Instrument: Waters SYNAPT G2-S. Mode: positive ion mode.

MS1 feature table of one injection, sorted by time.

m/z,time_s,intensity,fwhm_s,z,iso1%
156.042,10,4.7e2,43,-,-
331.885,18,2.2e2,16,-,-
225.888,23,1.6e2,16,-,-
218.865,26,3.6e2,20,-,-
259.913,26,2.4e2,20,-,-
279.093,54,1.1e3,45,-,-
198.862,54,6.3e2,25,-,-
219.018,54,5.5e2,25,-,-
128.986,59,1.3e3,32,-,-
110.976,59,1.2e3,25,-,-
148.934,59,1.1e3,20,-,-
189.007,59,7.3e2,16,-,-
143.002,59,5.2e2,12,-,-
115.957,59,5.1e2,25,-,-
205.987,59,4.7e2,20,-,-
150.928,59,4.5e2,16,-,-
173.013,59,4.2e2,28,-,-
143.031,59,3.0e2,16,-,-
276.144,62,1.6e3,28,-,-
113.940,62,1.4e3,16,-,-
154.967,62,1.2e3,16,-,-
132.102,62,1.1e3,12,-,-
197.961,62,1.0e3,16,-,-
372.066,62,9.5e2,20,-,-
100.076,62,9.2e2,32,-,-
158.997,62,8.8e2,16,-,-
173.961,62,7.7e2,23,-,-
213.109,62,6.9e2,25,-,-
126.948,62,6.5e2,16,-,-
157.966,62,6.4e2,16,-,-
116.071,62,5.2e2,36,-,-
139.956,62,5.1e2,25,-,-
167.974,62,4.3e2,28,-,-
265.023,62,4.2e2,23,-,-
169.967,62,4.1e2,25,-,-
100.991,62,4.1e2,28,-,-
205.002,62,4.0e2,23,-,-
144.981,62,3.8e2,25,-,-
112.051,62,2.5e2,48,-,-
133.928,66,1.4e3,20,-,-
197.128,66,6.9e2,15,-,-
185.884,66,5.6e2,25,-,-
155.975,66,5.1e2,25,-,-
110.010,66,4.5e2,36,-,-
211.946,66,3.9e2,40,-,-
226.911,66,3.5e2,33,-,-
135.927,66,3.3e2,33,-,-
254.995,66,3.3e2,36,-,-
239.938,66,3.1e2,23,-,-
111.968,71,6.5e2,23,-,-
253.991,71,5.9e2,28,-,-
102.013,71,5.9e2,79,-,-
112.969,71,5.3e2,44,-,-
250.992,71,4.6e2,13,-,-
134.943,71,4.2e2,28,-,-
293.857,71,3.2e2,59,-,-
288.945,71,3.2e2,36,-,-
276.997,71,1.8e2,44,-,-
130.979,74,1.5e3,36,-,-
156.024,74,1.1e3,25,-,-
156.009,74,9.3e2,21,-,-
173.931,74,8.6e2,64,-,-
139.008,74,8.0e2,20,-,-
208.956,74,7.8e2,36,-,-
189.946,74,5.4e2,56,-,-
127.980,74,5.2e2,48,-,-
174.992,74,4.5e2,28,-,-
207.970,74,4.3e2,36,-,-
118.943,74,4.2e2,36,-,-
319.173,74,3.5e2,16,-,-
140.961,74,3.0e2,59,-,-
221.162,74,2.2e2,23,-,-
157.020,74,2.1e2,28,-,-
132.905,74,2.0e2,28,-,-
149.952,74,1.6e2,28,-,-
113.060,74,1.3e2,28,-,-
100.932,79,1.0e3,49,-,-
270.022,79,7.8e2,33,-,-
156.012,79,6.9e2,41,-,-
251.907,79,6.6e2,68,-,-
414.268,79,5.3e2,40,-,-
112.989,79,4.6e2,33,-,-
301.074,79,4.3e2,25,-,-
160.990,79,4.1e2,28,-,-
234.952,79,3.7e2,28,-,-
252.011,79,3.4e2,44,-,-
347.997,79,2.8e2,25,-,-
339.924,79,2.6e2,20,-,-
270.917,79,2.6e2,28,-,-
243.902,79,1.8e2,51,-,-
172.038,79,1.7e2,23,-,-
329.844,79,1.7e2,36,-,-
114.966,82,9.3e2,48,-,-
116.974,82,8.4e2,40,-,-
156.975,82,7.6e2,36,-,-
142.961,82,6.9e2,59,-,-
160.965,82,6.2e2,49,-,-
357.843,82,5.7e2,48,-,-
279.866,82,5.2e2,33,-,-
193.132,82,4.5e2,25,-,-
